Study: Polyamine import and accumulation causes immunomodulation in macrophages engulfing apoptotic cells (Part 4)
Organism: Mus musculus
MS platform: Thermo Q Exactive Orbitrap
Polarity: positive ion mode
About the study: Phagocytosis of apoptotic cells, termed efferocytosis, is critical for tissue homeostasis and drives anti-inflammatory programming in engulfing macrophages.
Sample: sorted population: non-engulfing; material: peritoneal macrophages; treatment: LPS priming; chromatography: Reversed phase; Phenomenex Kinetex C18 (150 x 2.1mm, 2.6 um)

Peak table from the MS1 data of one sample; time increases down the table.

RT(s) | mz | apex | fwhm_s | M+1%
187 | 781.185 | 3.3e4 | 5 | -
188 | 95.061 | 9.2e5 | 3 | -
188 | 132.055 | 4.8e4 | 5 | -
188 | 216.124 | 2.6e4 | 3 | -
188 | 214.108 | 2.5e4 | 3 | -
189 | 72.045 | 9.7e5 | 16 | -
189 | 74.061 | 7.0e5 | 6 | -
189 | 74.097 | 6.1e5 | 9 | -
189 | 776.230 | 5.9e4 | 6 | 74
189 | 371.161 | 5.6e4 | 16 | -
189 | 294.938 | 3.5e4 | 2 | -
189 | 73.077 | 3.5e4 | 3 | -
189 | 625.928 | 3.4e4 | 2 | -
189 | 107.967 | 3.3e4 | 5 | -
189 | 623.450 | 3.3e4 | 2 | -
189 | 256.820 | 3.3e4 | 23 | -
189 | 782.185 | 2.9e4 | 4 | 68
189 | 130.097 | 2.6e4 | 6 | -
189 | 114.079 | 2.2e4 | 2 | -
189 | 601.939 | 2.2e4 | 3 | -
189 | 140.071 | 2.2e4 | 6 | -
189 | 124.051 | 1.1e6 | 8 | -
189 | 122.067 | 6.0e4 | 6 | -
189 | 162.085 | 5.1e4 | 5 | -
189 | 118.065 | 3.9e4 | 3 | -
189 | 153.102 | 2.8e4 | 12 | -
189 | 179.129 | 2.7e4 | 7 | -
189 | 169.072 | 2.3e4 | 3 | -
190 | 68.050 | 7.2e5 | 9 | -
190 | 139.074 | 3.8e5 | 10 | -
190 | 226.951 | 7.4e4 | 14 | -
190 | 85.038 | 6.2e4 | 3 | -
190 | 82.066 | 4.9e4 | 8 | -
190 | 245.099 | 3.9e4 | 11 | -
190 | 284.909 | 3.9e4 | 3 | -
190 | 149.090 | 2.6e4 | 10 | -
190 | 391.283 | 2.1e4 | 2 | -
190 | 95.061 | 9.2e5 | 2 | -
190 | 113.075 | 6.4e4 | 9 | -
190 | 106.050 | 3.2e4 | 5 | -
190 | 108.064 | 2.5e4 | 10 | -
190 | 209.103 | 2.4e4 | 5 | -
190 | 110.060 | 2.4e4 | 13 | -
190 | 155.101 | 2.3e4 | 15 | -
191 | 104.050 | 5.1e4 | 2 | -
191 | 557.411 | 3.5e4 | 2 | -
191 | 92.050 | 3.3e4 | 5 | -
191 | 178.097 | 3.0e4 | 10 | -
191 | 559.889 | 2.7e4 | 3 | 91
191 | 105.043 | 1.5e6 | 1 | -
191 | 138.906 | 8.9e4 | 23 | -
191 | 218.919 | 4.2e4 | 16 | -
192 | 133.076 | 2.4e4 | 14 | -
192 | 200.859 | 2.2e4 | 18 | -
192 | 71.061 | 1.3e6 | 3 | -
192 | 130.097 | 3.1e4 | 2 | -
192 | 126.094 | 2.2e4 | 11 | -
192 | 513.386 | 4.7e4 | 1 | -
192 | 535.900 | 3.1e4 | 2 | -
192 | 537.876 | 2.8e4 | 3 | -
192 | 515.863 | 2.6e4 | 3 | 51
192 | 535.398 | 2.2e4 | 3 | -
192 | 316.775 | 2.2e4 | 3 | -
193 | 196.865 | 6.9e4 | 23 | -
194 | 112.051 | 9.1e5 | 3 | -
194 | 101.067 | 8.3e5 | 4 | -
194 | 100.060 | 3.5e5 | 8 | -
194 | 81.043 | 1.4e5 | 6 | -
194 | 97.059 | 2.9e4 | 21 | -
194 | 126.093 | 2.6e4 | 2 | -
195 | 206.893 | 5.1e4 | 17 | -
195 | 314.778 | 2.8e4 | 6 | -
195 | 214.108 | 2.7e4 | 4 | -
195 | 220.082 | 2.5e4 | 5 | -
195 | 166.108 | 2.2e4 | 26 | -
195 | 493.850 | 2.1e4 | 3 | -
195 | 113.067 | 6.9e4 | 8 | -
195 | 208.890 | 3.6e4 | 16 | -
195 | 114.079 | 2.6e4 | 4 | -
195 | 178.116 | 2.3e4 | 11 | -
195 | 154.134 | 2.3e4 | 19 | -
196 | 74.097 | 6.5e5 | 5 | -
196 | 80.949 | 6.2e5 | 24 | -
196 | 87.092 | 2.6e5 | 5 | -
196 | 107.061 | 2.5e5 | 27 | -
196 | 128.118 | 1.6e5 | 6 | -
196 | 82.042 | 1.3e5 | 6 | -
196 | 140.077 | 9.3e4 | 12 | -
196 | 113.067 | 8.3e4 | 9 | -
196 | 140.076 | 7.6e4 | 14 | -
196 | 132.003 | 6.4e4 | 15 | -
196 | 130.097 | 3.4e4 | 6 | -
196 | 254.823 | 3.4e4 | 24 | -
196 | 118.065 | 3.3e4 | 3 | -
196 | 124.063 | 3.2e4 | 12 | -
196 | 170.093 | 3.2e4 | 2 | -
196 | 127.106 | 3.0e4 | 5 | -
196 | 103.087 | 2.9e4 | 15 | -
196 | 75.032 | 2.7e4 | 5 | -
196 | 119.082 | 2.2e4 | 4 | -
196 | 158.964 | 1.0e5 | 22 | -
196 | 216.922 | 1.0e5 | 18 | -
196 | 140.903 | 5.5e4 | 24 | -
196 | 284.294 | 5.5e4 | 4 | -
196 | 83.082 | 4.0e4 | 3 | -
196 | 148.935 | 3.8e4 | 15 | -
196 | 83.046 | 2.2e4 | 4 | -
196 | 385.177 | 2.9e4 | 17 | -
197 | 83.040 | 3.6e4 | 5 | -
197 | 106.050 | 3.2e4 | 7 | -
197 | 197.067 | 2.7e4 | 7 | -
197 | 129.029 | 2.3e4 | 18 | -
197 | 124.082 | 8.1e4 | 3 | -
197 | 132.056 | 4.8e4 | 4 | -
197 | 310.309 | 1.5e5 | 4 | 19
197 | 86.037 | 7.7e4 | 10 | -
197 | 114.079 | 3.7e4 | 4 | -
197 | 189.076 | 2.4e4 | 2 | -
197 | 132.085 | 2.3e4 | 3 | -
198 | 90.977 | 2.2e5 | 23 | -
198 | 198.862 | 5.8e4 | 17 | -
198 | 274.880 | 2.6e4 | 9 | -
198 | 121.974 | 1.6e5 | 8 | -
198 | 610.182 | 7.3e4 | 8 | -
198 | 123.972 | 5.8e4 | 7 | -
198 | 242.283 | 3.6e4 | 8 | -
198 | 179.933 | 3.2e4 | 13 | -
199 | 96.056 | 6.7e5 | 13 | -
199 | 102.066 | 6.8e4 | 3 | -
199 | 130.097 | 3.0e4 | 4 | -
199 | 162.907 | 3.0e4 | 14 | -
199 | 110.080 | 2.2e4 | 13 | -
199 | 68.050 | 1.2e6 | 1 | -
199 | 82.053 | 3.1e5 | 9 | -
199 | 65.020 | 3.8e4 | 7 | -
199 | 187.097 | 2.7e4 | 6 | -
199 | 74.024 | 2.7e4 | 14 | -
199 | 199.990 | 4.8e4 | 4 | -
199 | 611.182 | 3.9e4 | 7 | -
200 | 71.061 | 1.6e6 | 2 | -
200 | 112.051 | 9.4e5 | 8 | -
200 | 132.055 | 8.0e4 | 2 | -
200 | 122.067 | 4.3e4 | 3 | -
201 | 119.060 | 6.9e4 | 2 | -
201 | 86.037 | 6.0e4 | 3 | -
201 | 121.076 | 5.7e4 | 1 | -
201 | 203.092 | 2.9e4 | 10 | -
201 | 80.038 | 2.5e4 | 14 | -
201 | 179.100 | 2.4e4 | 4 | -
201 | 135.091 | 2.2e4 | 9 | -
201 | 123.043 | 2.1e4 | 14 | -
201 | 100.076 | 9.6e4 | 4 | -
201 | 73.066 | 4.2e4 | 4 | -
201 | 178.116 | 3.0e4 | 11 | -
201 | 142.089 | 2.6e4 | 3 | -
201 | 136.075 | 2.6e4 | 16 | -
202 | 72.045 | 8.2e5 | 2 | -
202 | 594.492 | 3.6e5 | 3 | 34
202 | 622.522 | 3.1e4 | 1 | -
202 | 599.447 | 6.6e4 | 3 | 53
202 | 178.084 | 7.5e4 | 11 | -
202 | 133.051 | 3.4e4 | 20 | -
202 | 136.062 | 2.4e4 | 5 | -
203 | 161.082 | 5.7e5 | 8 | -
203 | 148.087 | 2.5e5 | 31 | -
203 | 134.071 | 2.1e5 | 6 | -
203 | 175.097 | 1.9e5 | 7 | -
203 | 218.103 | 1.7e5 | 8 | -
203 | 200.093 | 1.7e5 | 24 | 12
203 | 202.108 | 1.5e5 | 25 | -
203 | 135.066 | 1.5e5 | 10 | -
203 | 124.083 | 1.5e5 | 3 | -
203 | 220.119 | 1.1e5 | 30 | -
203 | 164.082 | 9.6e4 | 5 | -
203 | 162.090 | 8.0e4 | 7 | -
203 | 125.095 | 7.6e4 | 9 | -
203 | 188.092 | 7.1e4 | 6 | -
203 | 132.055 | 6.6e4 | 3 | -
203 | 146.071 | 6.6e4 | 3 | -
203 | 180.100 | 6.2e4 | 7 | -
203 | 336.325 | 4.8e4 | 4 | -
203 | 189.077 | 4.3e4 | 2 | -
203 | 189.113 | 4.3e4 | 7 | -
203 | 174.077 | 3.9e4 | 9 | -
203 | 125.035 | 3.8e4 | 23 | -
203 | 110.035 | 3.8e4 | 5 | -
203 | 187.097 | 3.7e4 | 7 | -
203 | 178.097 | 3.7e4 | 2 | -
203 | 176.081 | 3.6e4 | 4 | -
203 | 169.072 | 3.2e4 | 9 | -
203 | 136.074 | 3.0e4 | 4 | -
203 | 155.101 | 2.7e4 | 5 | -
203 | 122.048 | 2.1e4 | 4 | -
203 | 145.985 | 3.4e4 | 3 | -
203 | 126.094 | 3.0e4 | 20 | -
203 | 167.056 | 2.8e4 | 11 | -
203 | 179.129 | 2.4e4 | 7 | -
203 | 179.933 | 2.4e4 | 8 | -
203 | 612.180 | 2.4e4 | 8 | -
203 | 192.088 | 2.3e4 | 5 | -
203 | 703.572 | 2.3e4 | 12 | -
203 | 203.933 | 2.2e4 | 3 | -
203 | 222.098 | 2.1e4 | 4 | -
204 | 195.087 | 6.5e4 | 9 | -
204 | 168.125 | 3.0e4 | 16 | -
204 | 147.076 | 2.9e4 | 13 | -
204 | 144.102 | 2.7e4 | 18 | -
204 | 73.077 | 2.2e4 | 5 | -
204 | 72.045 | 9.7e5 | 2 | -
204 | 106.050 | 4.2e4 | 6 | -
204 | 157.080 | 2.3e4 | 4 | -
204 | 95.061 | 1.5e6 | 14 | -
204 | 117.066 | 1.1e6 | 26 | -
204 | 136.050 | 1.1e5 | 22 | -
204 | 93.045 | 9.0e4 | 3 | -
204 | 113.067 | 8.1e4 | 3 | -
204 | 86.037 | 7.6e4 | 2 | -
204 | 113.074 | 7.3e4 | 7 | -
204 | 121.076 | 6.6e4 | 6 | -
204 | 94.066 | 3.8e4 | 2 | -
204 | 220.082 | 2.7e4 | 7 | -
205 | 160.096 | 1.0e5 | 25 | -
205 | 138.085 | 5.6e4 | 23 | -
205 | 216.124 | 2.9e4 | 18 | -
205 | 140.071 | 2.5e4 | 6 | -
205 | 164.069 | 2.1e4 | 3 | -
205 | 140.076 | 8.3e4 | 11 | -
205 | 163.061 | 5.9e4 | 29 | -
205 | 132.056 | 5.2e4 | 4 | -
205 | 197.066 | 3.4e4 | 22 | -
205 | 155.069 | 3.2e4 | 25 | -
206 | 153.102 | 2.5e4 | 5 | -
206 | 73.066 | 3.6e4 | 8 | -
206 | 75.100 | 3.5e4 | 7 | -
206 | 143.045 | 3.3e4 | 14 | -
206 | 234.169 | 2.4e4 | 2 | -
207 | 190.108 | 4.5e4 | 11 | -
207 | 114.103 | 3.1e4 | 11 | -
207 | 119.082 | 2.7e4 | 4 | -
207 | 164.095 | 2.6e4 | 2 | -
207 | 159.084 | 2.2e4 | 2 | -
207 | 144.085 | 2.1e4 | 5 | -
207 | 204.124 | 2.1e4 | 9 | -
207 | 185.114 | 3.3e4 | 19 | -
207 | 130.097 | 2.9e4 | 5 | -
207 | 703.572 | 2.3e4 | 3 | -
207 | 85.077 | 1.4e6 | 11 | -
207 | 680.478 | 4.1e4 | 5 | -
207 | 192.124 | 3.0e4 | 12 | -
207 | 65.020 | 2.3e4 | 4 | -
208 | 83.070 | 4.9e4 | 6 | -
208 | 708.508 | 4.2e4 | 3 | -
208 | 184.108 | 4.1e4 | 11 | -
208 | 685.433 | 4.0e4 | 4 | 67
208 | 250.177 | 3.5e4 | 8 | -
208 | 332.330 | 2.3e4 | 7 | -
208 | 106.053 | 2.1e4 | 3 | -
208 | 100.060 | 3.5e5 | 3 | -
208 | 81.043 | 1.8e5 | 3 | -
208 | 171.099 | 1.6e5 | 86 | -
208 | 107.071 | 4.8e4 | 14 | -
208 | 114.079 | 3.1e4 | 11 | -
208 | 179.129 | 2.6e4 | 12 | -
208 | 93.022 | 2.3e4 | 5 | -
208 | 179.063 | 2.3e4 | 7 | -
208 | 194.140 | 2.2e4 | 3 | -
208 | 95.061 | 1.4e6 | 2 | -
208 | 72.045 | 1.0e6 | 5 | -
208 | 74.048 | 4.6e5 | 16 | -
208 | 113.067 | 8.3e4 | 5 | -
210 | 74.061 | 1.2e6 | 4 | 4
210 | 84.058 | 7.4e5 | 7 | -
210 | 115.050 | 6.7e5 | 16 | 5
210 | 165.077 | 4.4e5 | 24 | -
210 | 87.056 | 3.7e5 | 24 | -
210 | 149.082 | 3.2e5 | 24 | -
210 | 126.066 | 3.2e5 | 29 | 4
210 | 136.021 | 2.1e5 | 56 | 8
210 | 102.055 | 1.8e5 | 31 | -
210 | 125.084 | 1.2e5 | 15 | -
210 | 191.092 | 1.1e5 | 14 | -
210 | 104.035 | 7.6e4 | 11 | -
210 | 153.077 | 6.3e4 | 18 | -
210 | 67.030 | 5.3e4 | 3 | -
210 | 142.086 | 4.8e4 | 16 | -
210 | 181.084 | 4.5e4 | 3 | -
210 | 207.087 | 3.9e4 | 11 | -
210 | 213.146 | 3.7e4 | 6 | -
210 | 164.094 | 3.7e4 | 3 | -
210 | 195.051 | 3.4e4 | 3 | -
210 | 70.041 | 3.1e4 | 3 | -
210 | 104.071 | 2.9e4 | 25 | -
210 | 73.077 | 2.1e4 | 4 | -
210 | 98.072 | 1.4e6 | 30 | -
210 | 124.051 | 1.3e6 | 26 | 5
210 | 72.045 | 1.3e6 | 6 | -
210 | 138.066 | 1.2e6 | 33 | -
210 | 68.050 | 1.1e6 | 4 | -
210 | 97.076 | 9.8e5 | 18 | 7
210 | 121.064 | 8.6e5 | 25 | -
210 | 137.082 | 7.3e5 | 33 | -
210 | 136.087 | 6.4e5 | 22 | -
210 | 159.076 | 5.4e5 | 24 | 7
210 | 123.055 | 4.8e5 | 26 | -
210 | 197.103 | 4.8e5 | 37 | -
210 | 152.082 | 4.5e5 | 31 | -
210 | 139.074 | 4.3e5 | 29 | -
210 | 94.053 | 4.0e5 | 33 | -
210 | 166.097 | 4.0e5 | 24 | 10
210 | 120.056 | 3.9e5 | 25 | 9
210 | 154.097 | 3.7e5 | 32 | -
210 | 112.087 | 3.4e5 | 24 | -
210 | 126.103 | 3.2e5 | 30 | 7
210 | 135.079 | 3.2e5 | 25 | -
210 | 143.081 | 2.9e5 | 31 | -
210 | 154.061 | 2.9e5 | 24 | -
210 | 108.056 | 2.8e5 | 23 | -
210 | 111.056 | 2.7e5 | 31 | -
210 | 177.113 | 2.5e5 | 31 | -
210 | 153.089 | 2.3e5 | 32 | 9
210 | 129.066 | 2.1e5 | 24 | -
210 | 160.074 | 1.8e5 | 6 | -
210 | 151.098 | 1.7e5 | 6 | -
210 | 86.061 | 1.6e5 | 25 | -
210 | 133.061 | 1.6e5 | 5 | -
210 | 158.081 | 1.4e5 | 33 | -
210 | 132.065 | 1.4e5 | 24 | -
210 | 141.079 | 1.3e5 | 24 | -
210 | 177.077 | 1.3e5 | 14 | -
210 | 116.071 | 1.2e5 | 6 | -
210 | 158.092 | 1.2e5 | 27 | -
210 | 193.108 | 1.2e5 | 6 | -
210 | 70.066 | 1.1e5 | 15 | -
210 | 116.082 | 1.1e5 | 8 | -
210 | 149.094 | 1.1e5 | 24 | -
210 | 168.076 | 1.1e5 | 6 | -
210 | 181.108 | 1.0e5 | 16 | -
210 | 153.113 | 9.6e4 | 22 | -
210 | 174.090 | 9.5e4 | 16 | -
210 | 144.065 | 9.1e4 | 24 | -
210 | 145.061 | 8.1e4 | 17 | -
210 | 180.089 | 8.0e4 | 15 | -
210 | 146.081 | 7.9e4 | 8 | -
210 | 114.068 | 7.3e4 | 3 | -
210 | 130.086 | 7.3e4 | 24 | -
210 | 108.068 | 7.1e4 | 14 | -
210 | 176.093 | 7.1e4 | 22 | -
210 | 119.060 | 7.1e4 | 5 | -
210 | 165.089 | 6.4e4 | 15 | -
210 | 130.050 | 6.3e4 | 24 | -
210 | 182.092 | 6.3e4 | 15 | -
210 | 82.066 | 6.0e4 | 23 | -
210 | 128.045 | 5.7e4 | 8 | -
210 | 118.069 | 5.6e4 | 3 | -
210 | 225.097 | 5.4e4 | 25 | -
210 | 151.061 | 5.3e4 | 14 | -
210 | 66.035 | 5.2e4 | 16 | -
210 | 155.129 | 5.1e4 | 3 | -
210 | 112.076 | 5.0e4 | 10 | -
210 | 174.112 | 5.0e4 | 16 | -
210 | 167.129 | 4.8e4 | 3 | -
210 | 109.064 | 4.7e4 | 5 | -
210 | 127.074 | 4.6e4 | 6 | -
210 | 155.081 | 4.5e4 | 1 | -
210 | 186.087 | 3.9e4 | 4 | -
210 | 207.124 | 3.8e4 | 6 | -
210 | 718.829 | 3.7e4 | 2 | -
210 | 189.077 | 3.5e4 | 4 | -
210 | 171.076 | 3.2e4 | 7 | -
210 | 129.030 | 3.1e4 | 3 | -
210 | 89.060 | 2.8e4 | 5 | -
210 | 180.113 | 2.8e4 | 6 | -
210 | 144.113 | 2.6e4 | 4 | -
210 | 201.096 | 2.5e4 | 5 | -
210 | 118.050 | 4.0e5 | 24 | -
210 | 156.040 | 1.6e5 | 4 | -
210 | 157.060 | 7.0e4 | 16 | -
210 | 116.046 | 3.6e4 | 24 | -
210 | 119.045 | 3.0e4 | 24 | -
211 | 86.037 | 1.1e5 | 1 | -
211 | 117.066 | 1.4e6 | 16 | -
211 | 123.079 | 1.3e6 | 27 | 11
211 | 115.050 | 8.1e5 | 11 | -
211 | 75.056 | 7.8e5 | 9 | -
211 | 110.072 | 7.8e5 | 39 | -
211 | 90.055 | 7.6e5 | 5 | -
211 | 96.056 | 7.3e5 | 19 | 4
211 | 74.048 | 5.9e5 | 2 | -
211 | 101.035 | 4.4e5 | 4 | -
211 | 82.053 | 3.1e5 | 16 | -
211 | 116.058 | 2.1e5 | 4 | -
211 | 114.066 | 2.1e5 | 30 | -
211 | 98.048 | 1.9e5 | 30 | -
211 | 92.035 | 1.8e5 | 4 | -
211 | 101.060 | 1.7e5 | 9 | -
211 | 131.045 | 1.1e5 | 4 | -
211 | 150.090 | 1.1e5 | 29 | -
211 | 180.076 | 1.1e5 | 11 | -
211 | 128.082 | 9.6e4 | 11 | -
211 | 79.030 | 9.4e4 | 3 | -
